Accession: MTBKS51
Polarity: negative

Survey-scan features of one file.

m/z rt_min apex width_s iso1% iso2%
162.984 6.26 1.3e1 6 - -
129.867 6.26 9.1e0 5 - -
136.868 6.26 7.2e0 5 - -
591.010 6.26 7.1e0 4 - -
572.236 6.27 1.3e1 4 - -
561.321 6.27 7.7e0 6 - -
172.831 6.28 2.9e1 8 - -
183.016 6.28 1.5e1 11 - -
122.898 6.28 8.1e0 3 - -
199.803 6.29 8.2e0 4 - -
577.307 6.29 8.1e0 4 - -
519.313 6.30 6.8e1 6 - -
495.113 6.30 6.1e0 3 - -
170.834 6.31 3.1e1 3 - -
174.874 6.31 1.5e1 3 - -
145.930 6.31 1.3e1 3 - -
206.974 6.31 1.1e1 5 - -
174.831 6.32 1.7e1 19 - -
521.333 6.32 9.4e0 3 - -
162.835 6.33 1.5e1 9 - -
114.939 6.33 1.0e1 6 - -
115.920 6.33 1.8e1 16 - -
493.113 6.35 2.1e1 6 - -
195.813 6.35 1.3e1 3 - -
100.934 6.36 9.1e0 7 - -
199.808 6.37 1.1e1 4 - -
161.866 6.37 8.1e0 4 - -
137.010 6.38 3.9e1 13 - -
201.106 6.38 7.1e0 4 - -
476.114 6.38 4.0e1 3 - -
117.931 6.38 1.9e1 8 - -
153.876 6.38 6.6e0 3 - -
621.336 6.40 7.1e0 4 - -
561.327 6.42 1.4e1 4 - -
172.832 6.43 2.8e1 4 - -
146.936 6.43 1.7e1 6 - -
195.810 6.43 1.3e1 5 - -
123.902 6.44 8.1e0 8 - -
159.870 6.44 7.9e0 4 - -
160.843 6.45 2.3e1 15 - -
